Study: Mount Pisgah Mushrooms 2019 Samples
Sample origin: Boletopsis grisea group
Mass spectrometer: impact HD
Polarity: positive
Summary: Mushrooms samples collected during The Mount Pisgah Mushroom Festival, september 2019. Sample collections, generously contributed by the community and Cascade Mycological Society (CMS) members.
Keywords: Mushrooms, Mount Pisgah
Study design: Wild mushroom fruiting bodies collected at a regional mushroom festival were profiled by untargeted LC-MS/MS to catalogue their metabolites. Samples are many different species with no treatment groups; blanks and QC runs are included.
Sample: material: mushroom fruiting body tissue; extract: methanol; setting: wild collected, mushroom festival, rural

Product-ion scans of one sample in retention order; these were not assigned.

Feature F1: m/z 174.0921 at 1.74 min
data = {69.039: 8, 84.051: 23, 86.067: 100, 100.047: 14, 112.049: 11, 128.082: 6, 130.041: 4, 132.077: 4}

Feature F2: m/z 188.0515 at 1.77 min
data = {84.016: 7, 84.050: 14, 86.067: 6, 91.025: 32, 112.046: 5, 115.029: 45, 116.029: 11, 117.032: 19, 118.039: 100, 119.042: 10, 128.036: 5, 130.025: 6, 140.026: 6, 142.042: 57, 142.135: 5, 143.050: 65, 144.058: 22, 144.078: 7, 146.037: 33, 147.040: 5, 155.039: 8, 170.039: 41}

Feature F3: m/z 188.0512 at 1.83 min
data = {70.033: 11, 84.051: 18, 84.999: 5, 91.025: 32, 95.056: 9, 103.028: 6, 105.043: 6, 109.039: 6, 115.029: 88, 116.024: 21, 117.041: 14, 118.039: 100, 119.043: 5, 128.038: 6, 140.026: 21, 142.042: 46, 143.049: 79, 144.057: 35, 144.077: 13, 146.037: 39, 147.040: 8, 170.039: 56}

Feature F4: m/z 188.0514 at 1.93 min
data = {84.051: 7, 86.068: 7, 91.026: 23, 92.029: 4, 115.029: 55, 116.026: 12, 117.035: 12, 118.039: 100, 119.043: 8, 127.028: 4, 128.025: 5, 140.023: 4, 142.042: 46, 143.050: 77, 144.057: 36, 146.037: 33, 155.039: 12, 170.039: 28, 188.052: 4}

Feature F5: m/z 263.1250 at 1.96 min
data = {70.033: 4, 103.027: 14, 116.045: 18, 120.055: 100, 121.060: 5, 142.044: 4, 170.040: 28, 171.043: 4, 188.050: 7}

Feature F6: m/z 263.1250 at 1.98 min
data = {70.034: 8, 86.067: 5, 103.027: 11, 116.044: 21, 120.055: 100, 121.059: 5, 142.044: 4, 170.040: 13, 199.058: 5}

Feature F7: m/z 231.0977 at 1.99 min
data = {86.067: 21, 100.013: 7, 100.996: 5, 107.059: 5, 118.039: 9, 130.040: 28, 131.062: 5, 132.054: 5, 132.077: 6, 143.050: 43, 144.056: 15, 146.038: 7, 154.043: 19, 156.059: 15, 157.065: 15, 158.075: 100, 159.078: 10, 167.052: 5, 168.060: 37, 169.065: 7, 174.035: 7, 188.053: 10}

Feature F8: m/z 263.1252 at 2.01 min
data = {103.027: 12, 116.045: 23, 120.055: 100, 121.058: 5, 170.040: 7}

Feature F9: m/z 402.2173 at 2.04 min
data = {70.033: 11, 84.051: 9, 86.067: 10, 98.069: 8, 110.045: 9, 116.044: 9, 126.067: 10, 128.083: 5, 129.077: 13, 132.078: 6, 144.077: 6, 158.096: 100, 159.099: 10, 187.087: 5, 189.105: 16, 201.106: 5, 215.122: 5, 217.101: 31, 229.138: 9, 231.098: 8, 286.162: 12, 287.166: 6}

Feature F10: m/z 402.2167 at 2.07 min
data = {70.034: 11, 84.051: 11, 86.067: 13, 98.069: 6, 110.045: 13, 116.045: 7, 126.066: 9, 129.077: 15, 132.077: 6, 143.094: 5, 158.096: 100, 159.098: 8, 187.090: 5, 189.104: 12, 201.105: 6, 217.101: 28, 227.109: 5, 229.138: 11, 286.163: 13, 287.166: 11}

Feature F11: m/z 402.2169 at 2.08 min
data = {70.034: 10, 84.052: 7, 86.067: 17, 98.068: 8, 110.045: 10, 116.045: 7, 126.067: 14, 128.084: 6, 129.078: 16, 132.077: 6, 158.096: 100, 159.099: 10, 184.077: 6, 187.089: 5, 189.105: 15, 201.106: 7, 217.101: 36, 227.108: 5, 229.138: 11, 230.139: 5, 286.163: 11, 287.169: 5}

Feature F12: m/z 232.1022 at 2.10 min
data = {72.998: 9, 86.067: 100, 93.043: 11, 100.011: 22, 100.996: 26, 103.027: 22, 105.043: 10, 107.022: 9, 107.057: 9, 120.055: 9, 128.083: 22, 130.041: 45, 132.078: 30, 135.057: 9, 143.053: 15, 156.060: 9, 158.074: 34, 168.060: 10, 168.078: 14, 174.034: 43, 187.103: 14, 192.047: 24}

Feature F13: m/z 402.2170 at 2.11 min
data = {70.034: 11, 84.051: 10, 86.067: 17, 98.069: 5, 110.044: 11, 116.045: 10, 126.067: 12, 129.078: 18, 132.078: 8, 144.078: 5, 158.096: 100, 159.099: 9, 189.105: 10, 201.106: 5, 215.122: 7, 217.101: 33, 227.109: 5, 229.138: 15, 230.141: 4, 231.098: 6, 286.163: 10, 287.167: 4}

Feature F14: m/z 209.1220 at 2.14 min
data = {72.050: 6, 80.019: 20, 91.027: 5, 94.037: 6, 96.016: 11, 105.017: 9, 108.017: 84, 109.021: 4, 120.055: 8, 122.071: 100, 147.069: 13, 149.085: 17, 150.070: 33, 164.096: 8, 192.094: 13, 209.122: 5}

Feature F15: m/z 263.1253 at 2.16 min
data = {70.033: 8, 103.027: 12, 116.045: 23, 120.055: 100, 121.058: 7}

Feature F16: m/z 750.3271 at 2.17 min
data = {116.044: 9, 129.079: 9, 185.077: 10, 190.036: 10, 201.106: 14, 215.121: 11, 235.102: 14, 253.114: 12, 263.123: 17, 309.144: 27, 418.214: 37, 446.208: 39, 447.209: 13, 464.225: 25, 561.277: 84, 562.280: 34, 635.263: 9, 636.263: 9, 686.328: 29, 747.392: 8, 748.360: 9, 750.330: 100}

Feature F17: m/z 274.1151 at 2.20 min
data = {86.067: 8, 97.000: 9, 99.017: 6, 100.049: 6, 108.018: 5, 114.029: 15, 114.064: 4, 116.045: 33, 126.030: 13, 128.083: 5, 140.047: 10, 144.057: 7, 164.086: 8, 182.098: 100, 183.102: 8, 200.110: 23, 210.095: 9, 228.107: 28}

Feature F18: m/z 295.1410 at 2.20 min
data = {84.051: 14, 91.025: 16, 105.043: 19, 120.056: 64, 123.021: 13, 128.039: 11, 131.061: 17, 132.059: 13, 136.039: 18, 141.047: 13, 145.043: 33, 147.058: 17, 159.059: 12, 166.066: 14, 171.061: 11, 173.040: 14, 176.998: 21, 204.996: 11, 207.074: 12, 208.019: 58, 236.017: 29, 251.040: 100}

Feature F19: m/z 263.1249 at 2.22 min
data = {70.033: 5, 103.027: 12, 116.045: 26, 120.055: 100, 121.059: 7}

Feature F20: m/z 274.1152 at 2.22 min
data = {84.051: 5, 86.067: 6, 96.016: 6, 97.000: 9, 98.067: 5, 99.016: 9, 100.048: 6, 108.018: 5, 114.029: 14, 116.045: 7, 126.030: 19, 128.082: 5, 140.047: 10, 144.057: 14, 164.087: 6, 168.081: 5, 182.098: 100, 183.102: 8, 200.109: 25, 210.095: 5, 228.106: 39, 259.056: 5}

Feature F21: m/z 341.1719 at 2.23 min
data = {95.032: 7, 110.044: 24, 120.055: 7, 122.046: 31, 152.057: 7, 182.073: 100, 183.075: 6, 237.016: 8}

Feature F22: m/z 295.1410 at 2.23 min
data = {105.042: 4, 120.055: 5, 136.038: 5, 162.019: 4, 176.998: 14, 204.995: 5, 207.073: 5, 208.019: 51, 209.022: 5, 220.992: 5, 223.042: 5, 236.016: 31, 237.019: 5, 251.040: 100, 252.044: 17}

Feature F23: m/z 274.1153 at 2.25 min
data = {86.067: 9, 97.001: 7, 99.016: 9, 113.021: 4, 114.029: 13, 126.031: 10, 140.048: 7, 144.057: 7, 164.085: 10, 182.098: 100, 183.101: 10, 200.110: 25, 201.996: 5, 210.096: 6, 228.107: 27, 259.056: 9}

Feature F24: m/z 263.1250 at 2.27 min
data = {70.034: 6, 103.027: 12, 116.045: 24, 120.055: 100, 121.059: 6}

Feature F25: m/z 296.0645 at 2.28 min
data = {176.999: 11, 191.015: 4, 208.019: 45, 209.024: 4, 220.991: 5, 223.044: 5, 236.016: 29, 251.040: 100, 252.044: 10}

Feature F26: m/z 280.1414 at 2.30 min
data = {84.999: 100, 86.002: 4, 91.026: 24, 103.027: 8, 105.043: 5, 119.047: 6, 120.055: 4, 130.041: 49, 144.079: 16, 158.038: 6, 176.050: 10, 176.999: 6, 190.104: 8, 208.019: 12, 221.064: 8, 234.097: 30, 251.040: 5, 280.141: 19}

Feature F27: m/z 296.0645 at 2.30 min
data = {176.998: 12, 204.012: 4, 204.996: 4, 208.019: 43, 209.023: 4, 220.991: 6, 223.043: 4, 236.016: 28, 251.040: 100, 252.044: 11}

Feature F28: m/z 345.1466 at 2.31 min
data = {86.067: 74, 110.045: 9, 128.082: 100, 129.085: 5, 132.078: 67, 152.059: 5, 156.080: 23, 174.092: 37, 201.106: 5}

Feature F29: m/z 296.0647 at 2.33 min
data = {176.999: 11, 204.996: 4, 208.019: 44, 209.023: 5, 220.991: 6, 223.044: 5, 236.016: 28, 251.040: 100, 252.044: 9}

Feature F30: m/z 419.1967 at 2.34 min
data = {70.034: 6, 84.051: 9, 86.067: 30, 98.068: 12, 110.045: 8, 116.046: 9, 120.054: 5, 126.066: 5, 128.046: 9, 128.082: 5, 129.079: 7, 132.078: 7, 133.025: 100, 144.079: 54, 149.052: 8, 158.095: 10, 185.078: 9, 192.084: 8, 245.172: 21, 258.120: 25, 276.131: 99, 277.135: 14}

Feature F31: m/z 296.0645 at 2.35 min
data = {176.998: 12, 204.995: 4, 208.019: 42, 209.022: 5, 220.992: 7, 223.044: 4, 236.016: 32, 251.040: 100, 252.044: 10}

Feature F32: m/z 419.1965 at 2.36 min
data = {70.034: 4, 84.051: 6, 86.067: 20, 98.068: 8, 110.044: 6, 116.044: 6, 126.066: 4, 128.047: 10, 129.078: 7, 132.078: 6, 133.025: 100, 134.029: 5, 144.079: 31, 149.052: 11, 158.095: 8, 185.078: 6, 192.083: 7, 201.106: 4, 245.172: 12, 258.119: 24, 276.131: 99, 277.134: 14}

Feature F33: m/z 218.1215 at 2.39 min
data = {84.051: 4, 98.068: 17, 102.027: 23, 116.044: 8, 144.058: 4, 158.096: 100, 159.099: 8}

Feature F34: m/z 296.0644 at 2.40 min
data = {176.998: 12, 204.996: 4, 208.019: 43, 209.023: 4, 220.992: 6, 223.044: 4, 236.016: 30, 251.041: 100, 252.044: 11}

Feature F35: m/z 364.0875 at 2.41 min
data = {261.019: 100, 262.023: 14, 263.017: 5, 320.096: 12}

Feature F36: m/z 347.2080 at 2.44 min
data = {86.067: 61, 128.082: 100, 129.085: 6, 132.078: 60, 156.080: 17, 174.092: 34}

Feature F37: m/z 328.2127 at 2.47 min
data = {70.034: 39, 86.067: 14, 169.113: 9, 183.130: 8, 186.093: 9, 215.122: 100, 216.125: 9, 229.139: 60, 230.142: 5}

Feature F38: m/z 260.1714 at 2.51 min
data = {70.034: 5, 84.999: 100, 86.002: 4, 103.027: 6, 116.045: 14, 120.055: 45, 144.079: 10, 185.052: 5, 201.094: 14, 260.173: 12}

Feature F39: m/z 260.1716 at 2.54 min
data = {84.999: 100, 86.003: 4, 105.006: 5, 116.046: 5, 120.055: 9, 144.079: 9, 201.094: 16, 260.172: 12}

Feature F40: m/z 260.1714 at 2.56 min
data = {84.999: 100, 86.002: 4, 144.079: 9, 201.094: 15, 260.171: 12}

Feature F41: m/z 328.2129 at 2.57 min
data = {70.033: 28, 72.050: 4, 84.051: 5, 86.067: 23, 120.055: 6, 128.046: 4, 129.078: 5, 156.058: 4, 169.113: 7, 183.130: 4, 185.145: 8, 186.093: 17, 215.122: 100, 216.086: 6, 216.126: 10, 229.140: 5}

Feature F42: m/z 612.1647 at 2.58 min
data = {185.079: 22, 351.041: 26, 413.072: 10, 417.048: 61, 418.052: 16, 445.044: 44, 446.051: 44, 447.056: 17, 449.074: 10, 476.123: 57, 477.072: 56, 477.127: 16, 478.075: 19, 493.127: 19, 504.120: 27, 505.126: 29, 506.130: 10, 508.151: 20, 536.147: 100, 537.150: 32, 538.147: 11, 580.137: 8}

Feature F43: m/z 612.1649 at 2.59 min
data = {185.079: 21, 351.041: 24, 413.071: 9, 417.048: 59, 418.052: 17, 431.028: 7, 445.044: 44, 446.051: 44, 447.055: 17, 476.124: 54, 477.072: 58, 477.127: 14, 478.075: 18, 493.127: 17, 504.120: 27, 505.126: 28, 506.130: 11, 508.151: 15, 536.147: 100, 537.149: 33, 538.149: 10, 580.138: 8}

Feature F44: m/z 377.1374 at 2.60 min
data = {172.067: 17, 198.049: 6, 200.064: 6, 216.060: 9, 243.073: 100, 244.075: 14, 359.125: 5, 377.138: 33}

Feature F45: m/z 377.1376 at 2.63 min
data = {84.051: 13, 86.067: 22, 102.028: 14, 110.044: 18, 116.045: 15, 117.029: 18, 120.055: 31, 129.078: 14, 144.077: 11, 158.095: 21, 159.070: 20, 166.065: 11, 172.067: 16, 185.079: 13, 187.089: 12, 213.086: 12, 216.061: 13, 243.072: 100, 244.075: 18, 273.109: 23, 317.104: 13, 377.138: 30}

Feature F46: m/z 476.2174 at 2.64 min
data = {127.008: 49, 184.071: 21, 185.076: 5, 187.057: 5, 188.064: 12, 229.107: 36, 230.114: 33, 231.118: 5, 280.109: 10, 313.090: 60, 314.093: 13, 355.139: 100, 356.142: 25, 357.138: 6, 373.151: 10, 432.226: 54, 433.229: 15, 434.231: 5}

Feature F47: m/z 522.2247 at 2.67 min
data = {127.008: 23, 277.052: 5, 401.147: 7, 419.158: 100, 420.161: 27, 421.159: 7, 435.153: 5, 460.223: 7, 478.233: 77, 479.237: 23, 480.235: 7}

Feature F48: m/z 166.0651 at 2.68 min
data = {77.008: 11, 79.024: 4, 91.025: 9, 93.042: 7, 103.027: 79, 104.030: 5, 105.018: 5, 120.055: 100, 121.059: 8}

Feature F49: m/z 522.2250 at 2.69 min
data = {127.008: 32, 129.078: 4, 185.079: 6, 186.087: 11, 277.052: 6, 401.148: 7, 419.158: 100, 420.161: 27, 421.159: 7, 435.153: 5, 460.222: 8, 478.234: 68, 479.237: 21, 480.234: 7}

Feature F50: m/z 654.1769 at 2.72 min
data = {127.008: 14, 421.080: 8, 449.076: 86, 450.080: 25, 451.080: 6, 467.087: 9, 491.088: 13, 492.091: 4, 509.099: 44, 510.103: 13, 511.101: 4, 551.111: 100, 552.115: 32, 553.113: 10, 610.186: 79, 611.189: 32, 612.188: 9}

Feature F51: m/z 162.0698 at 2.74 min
data = {77.007: 5, 91.026: 8, 93.042: 14, 103.027: 86, 105.018: 8, 118.038: 6, 120.056: 100, 121.060: 10}

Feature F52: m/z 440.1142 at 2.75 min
data = {126.000: 13, 127.008: 17, 185.079: 100, 186.085: 26, 187.080: 5, 199.101: 5, 230.063: 12, 274.061: 6, 316.068: 6, 325.073: 6, 326.058: 5, 346.082: 7, 375.117: 7, 380.106: 12, 396.123: 34, 397.124: 7, 422.128: 8}

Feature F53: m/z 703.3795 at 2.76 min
data = {110.045: 12, 235.104: 10, 253.117: 17, 278.137: 8, 296.149: 20, 336.158: 5, 387.207: 5, 389.187: 7, 405.219: 29, 406.221: 7, 415.203: 7, 433.215: 37, 434.216: 10, 451.226: 26, 452.229: 7, 548.282: 100, 549.284: 34, 550.286: 7, 570.302: 6, 588.313: 11, 589.316: 4, 703.379: 62}

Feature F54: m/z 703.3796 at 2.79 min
data = {110.045: 15, 185.078: 6, 229.139: 7, 235.104: 13, 253.116: 18, 278.138: 6, 296.148: 17, 326.056: 15, 336.157: 6, 389.188: 7, 405.219: 29, 406.222: 7, 415.203: 9, 433.215: 42, 434.216: 9, 451.226: 32, 452.228: 8, 548.282: 100, 549.285: 32, 550.286: 7, 588.314: 12, 703.380: 60}

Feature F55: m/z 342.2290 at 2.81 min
data = {70.034: 27, 86.067: 12, 183.130: 13, 187.089: 8, 200.110: 14, 201.108: 6, 229.139: 100, 230.142: 10}

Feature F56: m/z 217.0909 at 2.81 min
data = {83.019: 37, 99.016: 10, 101.032: 17, 111.017: 64, 113.034: 20, 118.041: 5, 127.051: 16, 129.044: 6, 130.041: 9, 137.038: 4, 141.046: 11, 142.053: 6, 153.048: 4, 154.056: 8, 155.048: 100, 156.054: 6, 156.071: 16, 157.054: 12, 169.055: 4, 169.080: 7, 173.060: 43, 217.090: 8}

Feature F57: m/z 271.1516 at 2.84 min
data = {70.033: 32, 84.999: 11, 86.067: 62, 112.049: 4, 116.045: 100, 117.048: 4, 128.082: 53, 129.084: 4, 194.077: 5, 237.088: 6, 269.118: 4}

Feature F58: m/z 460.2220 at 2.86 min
data = {70.034: 5, 86.067: 9, 116.045: 6, 120.055: 5, 127.008: 100, 128.010: 8, 144.078: 8, 171.060: 10, 175.056: 7, 184.071: 30, 185.076: 8, 189.072: 14, 201.105: 9, 213.110: 17, 229.105: 5, 231.122: 66, 232.125: 11, 323.165: 6, 357.155: 32, 358.157: 9, 416.230: 38, 417.234: 12}

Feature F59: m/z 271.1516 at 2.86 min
data = {70.033: 31, 84.999: 14, 86.067: 73, 116.045: 100, 117.048: 5, 128.082: 49, 220.991: 6, 235.007: 5, 269.122: 4}

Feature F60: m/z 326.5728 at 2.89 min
data = {86.068: 20, 110.045: 17, 116.045: 40, 120.054: 20, 126.000: 16, 127.008: 64, 156.055: 18, 185.078: 85, 186.087: 34, 204.012: 27, 228.085: 23, 229.072: 15, 236.040: 27, 236.161: 19, 251.040: 54, 279.158: 27, 293.034: 31, 293.137: 17, 299.044: 54, 321.030: 97, 322.036: 100, 323.039: 27}

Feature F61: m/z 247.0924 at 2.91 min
data = {115.028: 7, 118.039: 23, 120.056: 10, 130.041: 33, 132.056: 43, 142.042: 18, 143.049: 8, 144.058: 19, 146.037: 69, 147.040: 7, 147.054: 5, 154.053: 9, 158.063: 4, 159.070: 100, 160.071: 9, 169.055: 5, 170.039: 29, 188.051: 45, 189.056: 4, 201.083: 5}

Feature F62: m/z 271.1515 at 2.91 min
data = {70.033: 30, 86.067: 76, 98.067: 5, 116.045: 100, 117.046: 6, 120.019: 7, 125.082: 6, 128.082: 34, 148.016: 12, 156.078: 4, 172.054: 13, 180.046: 35, 181.049: 5, 201.074: 6, 204.995: 9, 212.074: 11, 214.105: 13, 228.063: 9, 229.068: 5, 235.007: 20}

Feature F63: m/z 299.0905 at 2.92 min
data = {144.057: 3, 167.039: 7, 168.048: 12, 179.041: 6, 181.056: 9, 182.063: 3, 183.036: 4, 184.044: 3, 185.051: 9, 195.037: 3, 196.045: 16, 197.051: 4, 199.067: 6, 211.069: 13, 213.048: 5, 224.042: 34, 225.047: 9, 227.076: 5, 239.067: 5, 267.063: 7, 297.169: 5, 299.091: 100}
